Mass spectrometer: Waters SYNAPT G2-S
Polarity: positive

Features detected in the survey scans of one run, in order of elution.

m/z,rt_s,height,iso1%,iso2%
142.077,394,9.5e2,-,-
535.250,399,2.4e3,-,-
109.101,399,2.3e3,-,-
344.188,399,1.8e3,-,-
323.183,399,1.5e3,-,-
143.086,399,1.4e3,-,-
121.065,399,1.1e3,-,-
315.195,399,1.0e3,-,-
333.206,399,9.1e2,-,-
175.076,399,6.8e2,-,-
263.163,402,1.8e3,-,-
189.163,402,1.6e3,-,-
261.184,402,7.2e2,-,-
414.268,402,7.2e2,-,-
319.225,402,5.8e2,-,-
207.174,406,2.0e3,-,-
221.154,406,1.8e3,-,-
319.151,406,1.6e3,-,-
289.179,406,1.2e3,-,-
407.202,406,1.2e3,-,-
439.228,406,9.2e2,-,-
173.133,411,2.4e3,-,-
463.192,411,2.0e3,-,-
318.172,411,1.9e3,-,-
175.112,411,1.8e3,-,-
429.241,411,1.2e3,-,-
379.246,411,1.1e3,-,-
181.071,411,7.1e2,-,-
141.959,411,5.9e2,-,-
215.105,414,2.3e3,-,-
359.183,414,2.2e3,-,-
321.167,414,1.8e3,-,-
386.289,414,1.8e3,-,-
265.179,414,1.7e3,-,-
193.122,414,1.6e3,-,-
465.207,414,1.5e3,-,-
203.107,414,1.4e3,-,-
539.280,414,1.3e3,-,-
307.191,414,1.1e3,-,-
375.214,414,9.7e2,-,-
137.096,414,9.7e2,-,-
425.216,414,7.3e2,-,-
191.143,414,5.2e2,-,-
259.169,414,4.8e2,-,-
175.148,419,2.3e3,-,-
395.168,419,2.2e3,-,-
537.266,419,1.2e3,-,-
395.239,419,9.3e2,-,-
353.247,419,8.0e2,-,-
151.923,419,6.6e2,-,-
309.204,423,1.8e3,-,-
303.195,423,1.4e3,-,-
243.211,423,1.1e3,-,-
377.229,423,9.7e2,-,-
443.222,423,9.6e2,-,-
541.295,423,9.2e2,-,-
215.179,427,2.3e3,-,-
523.248,427,1.8e3,-,-
479.224,427,1.6e3,-,-
227.179,427,9.7e2,-,-
469.235,427,7.4e2,-,-
142.966,427,5.5e2,-,-
163.148,431,1.4e3,-,-
120.079,431,8.9e2,-,-
331.189,431,7.6e2,-,-
479.265,431,6.8e2,-,-
563.280,431,6.4e2,-,-
467.223,431,5.8e2,-,-
517.219,434,1.9e3,-,-
347.183,434,7.3e2,-,-
144.992,434,5.5e2,-,-
523.286,439,2.0e3,-,-
481.199,439,9.9e2,-,-
308.205,439,5.3e2,-,-
201.956,439,3.6e2,-,-
495.257,443,6.2e2,-,-
193.132,443,3.3e2,-,-
281.188,443,2.8e2,-,-
469.240,447,6.9e2,-,-
371.162,447,3.5e2,-,-
419.202,451,2.4e3,-,-
323.272,451,1.8e3,-,-
507.256,451,5.8e2,-,-
280.096,451,3.1e2,-,-
361.148,451,2.4e2,-,-
405.224,456,1.5e3,-,-
149.023,456,9.1e2,-,-
464.282,456,8.3e2,-,-
161.096,456,2.0e2,-,-
493.276,459,2.2e3,-,-
537.300,459,2.2e3,30,-
140.962,459,2.6e2,-,-
321.204,459,2.2e2,-,-
184.886,463,6.1e2,-,-
245.099,463,2.6e2,-,-
533.217,463,1.6e2,-,-
535.284,467,7.2e2,-,-
345.202,467,5.8e2,-,-
112.967,467,4.1e2,-,-
505.272,467,3.0e2,-,-
233.077,467,2.7e2,-,-
125.972,467,2.6e2,-,-
195.087,467,2.4e2,-,-
350.253,471,2.0e3,28,-
339.252,471,5.9e2,-,-
215.890,471,5.3e2,-,-
293.172,471,4.1e2,-,-
101.964,471,4.0e2,-,-
171.119,471,3.9e2,-,-
159.116,471,2.4e2,-,-
307.226,471,1.4e2,-,-
140.994,475,7.6e2,-,-
102.954,475,7.4e2,-,-
357.204,475,2.6e2,-,-
436.342,475,2.4e2,-,-
141.935,475,1.8e2,-,-
117.960,479,1.3e3,-,-
268.263,479,7.1e2,-,-
105.070,479,4.1e2,-,-
128.957,479,2.4e2,-,-
251.163,479,2.1e2,-,-
283.223,479,1.6e2,-,-
127.967,479,1.5e2,-,-
249.183,483,1.1e3,-,-
165.991,483,7.9e2,-,-
329.230,483,6.9e2,-,-
230.142,483,2.2e2,-,-
398.234,483,1.9e2,-,-
186.185,487,7.0e2,-,-
133.930,487,2.4e2,-,-
217.885,487,2.4e2,-,-
118.968,487,2.2e2,-,-
310.199,487,2.2e2,-,-
339.157,487,1.4e2,-,-
307.188,490,1.5e3,-,-
185.115,490,5.7e2,-,-
116.973,490,4.2e2,-,-
182.962,490,3.3e2,-,-
157.084,490,2.1e2,-,-
195.122,490,1.9e2,-,-
127.959,490,1.7e2,-,-
162.965,490,1.4e2,-,-
283.187,495,4.6e2,-,-
140.987,495,2.7e2,-,-
302.078,495,1.5e2,-,-
367.245,498,1.1e3,-,-
143.959,498,6.9e2,-,-
259.166,498,3.1e2,-,-
327.194,498,2.9e2,-,-
109.969,498,2.0e2,-,-
268.299,498,1.8e2,-,-
241.177,503,1.3e3,-,-
271.189,503,9.1e2,-,-
194.118,503,8.8e2,-,-
220.112,503,6.2e2,-,-
133.975,503,4.8e2,-,-
317.208,503,4.0e2,-,-
235.206,503,2.6e2,-,-
178.122,503,2.2e2,-,-
385.177,507,8.8e2,29,-
436.344,507,8.5e2,-,-
393.223,507,6.4e2,-,-
315.193,507,4.1e2,-,-
401.150,507,3.1e2,-,-
119.957,507,3.0e2,-,-
100.076,507,1.4e2,-,-
304.299,511,1.4e3,-,-
329.208,511,4.1e2,-,-
167.986,511,4.1e2,-,-
158.964,511,2.7e2,-,-
138.972,511,1.8e2,-,-
133.064,515,1.5e3,-,-
416.372,515,1.3e3,-,-
273.096,515,4.8e2,-,-
143.981,515,4.8e2,-,-
365.229,515,3.0e2,-,-
309.203,515,2.0e2,-,-
163.097,515,1.6e2,-,-
100.510,518,8.4e2,-,-
263.198,518,7.0e2,-,-
145.955,518,3.1e2,-,-
125.964,518,2.1e2,-,-
221.163,518,2.0e2,-,-
101.509,518,1.9e2,-,-
146.980,518,1.7e2,-,-
107.060,518,1.6e2,-,-
335.219,523,1.5e3,-,-
126.960,523,8.6e2,-,-
105.034,523,5.5e2,-,-
140.997,523,3.9e2,-,-
217.884,523,3.0e2,-,-
101.956,523,2.9e2,-,-
104.071,523,2.4e2,-,-
116.961,523,2.1e2,-,-
313.235,526,1.4e3,-,-
165.991,526,8.1e2,-,-
245.879,526,3.4e2,-,-
263.238,526,3.0e2,-,-
291.229,531,1.8e3,-,-
219.174,531,9.6e2,-,-
243.884,531,7.8e2,-,-
174.090,531,5.1e2,-,-
279.194,531,4.8e2,-,-
353.097,531,3.8e2,-,-
215.087,531,2.0e2,-,-
124.965,534,2.3e3,-,-
149.023,534,1.7e3,-,-
277.213,534,1.0e3,-,-
101.959,534,4.4e2,-,-
132.056,539,4.6e2,-,-
397.321,539,3.6e2,-,-
138.980,539,3.2e2,-,-
413.269,543,1.3e3,-,-
399.272,546,1.9e3,-,-
311.218,546,1.7e3,-,-
226.159,546,1.7e3,-,-
443.298,546,1.5e3,-,-
283.224,546,1.3e3,-,-
321.239,546,1.2e3,-,-
327.250,546,7.7e2,-,-
766.520,546,3.8e2,-,-
398.242,546,3.4e2,-,-
550.430,551,1.6e3,-,-
156.042,551,4.9e2,-,-
401.150,551,3.1e2,-,-
368.424,554,2.1e3,-,-
350.266,554,1.8e3,21,-
365.104,554,3.0e2,-,-
315.230,559,2.1e3,-,-
399.215,559,1.1e3,36,-
415.185,559,8.4e2,-,-
157.084,559,4.2e2,-,-
577.245,559,3.7e2,-,-
310.203,559,3.6e2,-,-
104.071,559,2.9e2,-,-
343.132,563,1.6e3,-,-
305.244,563,1.1e3,-,-
307.225,563,6.3e2,-,-
684.199,563,4.9e2,-,-
399.208,563,4.3e2,-,-
489.322,563,4.0e2,-,-
229.156,563,3.7e2,-,-
128.955,563,2.9e2,-,-
601.270,563,1.8e2,-,-
473.344,567,2.2e3,-,-
327.100,567,1.6e3,-,-
535.324,567,1.2e3,-,-
622.466,567,1.0e3,-,-
359.105,567,9.5e2,-,-
343.074,567,6.5e2,-,-
145.105,567,4.9e2,-,-
151.097,567,4.7e2,-,-
706.132,567,4.6e2,-,-
707.126,567,3.9e2,-,-
622.476,567,3.6e2,-,-
378.735,567,3.6e2,-,-
114.091,567,3.6e2,-,-
229.105,567,3.5e2,-,-
533.219,567,3.5e2,-,-
665.294,567,3.0e2,-,-
686.197,567,2.9e2,-,-
362.763,567,2.8e2,-,-
338.107,567,2.1e2,-,-
447.271,571,1.9e3,-,-
199.180,571,1.1e3,-,-
531.382,571,1.0e3,-,-
664.516,571,5.9e2,-,-
285.131,571,4.8e2,-,-
152.022,571,4.1e2,-,-
316.761,571,3.7e2,-,-
258.279,571,3.3e2,-,-
120.081,571,3.2e2,-,-
346.786,571,2.5e2,-,-
151.124,571,2.5e2,-,-
725.297,571,2.3e2,-,-
365.136,574,1.7e3,-,-
187.126,574,1.2e3,-,-
373.233,574,1.1e3,-,-
216.837,574,1.0e3,-,-
319.261,574,8.2e2,-,-
236.167,574,7.4e2,-,-
445.168,574,7.1e2,-,-
125.071,574,5.5e2,-,-
705.131,574,5.3e2,-,-
361.243,574,4.4e2,-,-
193.133,574,3.9e2,-,-
441.296,574,3.9e2,-,-
351.249,574,3.7e2,-,-
430.386,574,3.7e2,-,-
135.003,574,3.7e2,-,-
114.066,579,1.7e3,-,-
166.084,579,1.6e3,-,-
383.275,579,1.5e3,-,-
339.249,579,1.2e3,-,-
138.055,579,6.6e2,-,-
402.355,579,5.8e2,-,-
336.837,579,5.0e2,-,-
239.089,579,4.9e2,-,-
350.270,579,4.8e2,-,-
343.221,579,4.1e2,-,-
391.279,579,4.0e2,-,-
489.194,579,3.8e2,-,-
305.156,579,3.6e2,-,-
241.177,579,3.2e2,-,-
160.097,579,3.1e2,-,-
587.246,579,2.8e2,-,-
221.114,579,2.6e2,-,-
191.127,579,2.6e2,-,-
152.062,579,2.6e2,-,-
221.075,579,2.3e2,-,-
184.889,583,2.1e3,15,-
200.863,583,1.7e3,13,-
282.279,583,1.7e3,-,-
284.814,583,8.5e2,-,-
268.850,583,8.2e2,-,-
459.306,583,7.3e2,-,-
252.876,583,6.4e2,-,-
187.097,583,4.3e2,-,-
136.048,583,4.3e2,-,-
187.145,583,4.1e2,-,-
242.846,583,3.5e2,-,-
327.381,583,3.2e2,-,-
493.226,583,2.3e2,-,-
430.241,583,2.0e2,-,-
369.261,587,1.2e3,-,-
245.099,587,1.0e3,-,-
243.120,587,7.6e2,-,-
427.300,587,7.6e2,-,-
158.097,587,7.3e2,-,-
224.029,587,6.7e2,-,-
329.230,587,6.4e2,-,-
207.111,587,6.0e2,-,-
284.294,587,6.0e2,-,-
300.789,587,5.7e2,-,-
399.248,587,4.5e2,-,-
320.863,587,4.2e2,-,-
398.239,587,4.0e2,-,-
141.066,587,3.4e2,-,-
121.040,587,3.0e2,-,-
173.107,587,3.0e2,-,-
204.122,587,2.7e2,-,-
556.768,587,2.6e2,-,-
126.078,587,2.5e2,-,-
588.710,587,2.5e2,-,-
269.137,587,2.3e2,-,-
171.149,591,2.1e3,15,-
301.075,591,1.6e3,28,-
261.109,591,9.8e2,-,-
213.146,591,8.1e2,-,-
282.277,591,5.5e2,-,-
229.068,591,5.2e2,-,-
255.120,591,4.6e2,-,-
449.199,591,4.4e2,-,-
376.217,591,4.2e2,-,-
280.097,591,4.0e2,-,-
178.134,591,3.6e2,-,-
277.104,591,3.4e2,-,-
179.118,591,3.2e2,-,-
262.181,591,3.1e2,-,-
222.850,591,3.1e2,-,-
681.268,591,2.8e2,-,-
385.269,596,9.5e2,-,-
176.118,596,7.1e2,-,-
368.775,596,5.8e2,-,-
232.811,596,5.4e2,-,-
382.316,596,5.0e2,-,-
250.178,596,3.4e2,-,-
181.110,596,3.1e2,-,-
259.079,596,2.9e2,-,-
132.079,596,2.6e2,-,-
206.127,596,2.5e2,-,-
164.082,596,2.4e2,-,-
110.060,596,1.8e2,-,-
165.113,599,1.2e3,-,-
232.896,599,8.9e2,-,-
284.821,599,5.7e2,-,-
240.002,599,3.9e2,-,-
352.803,599,3.7e2,-,-
362.148,599,3.3e2,-,-
100.076,599,2.3e2,-,-
271.151,602,7.8e2,-,-
136.112,602,5.4e2,-,-
215.088,602,5.4e2,-,-
216.923,602,4.2e2,-,-
221.163,602,3.2e2,-,-
352.897,602,2.9e2,-,-
190.108,602,2.3e2,-,-
174.127,607,1.2e3,-,-
377.210,607,6.0e2,-,-
180.113,607,5.9e2,-,-
333.152,607,4.4e2,-,-
157.084,607,4.2e2,-,-
377.177,607,3.3e2,-,-
206.876,607,2.5e2,-,-
653.287,607,2.0e2,-,-
171.099,611,1.4e3,-,-
284.825,611,4.4e2,-,-
187.093,611,3.9e2,-,-
504.752,611,2.6e2,-,-
130.159,611,2.4e2,-,-
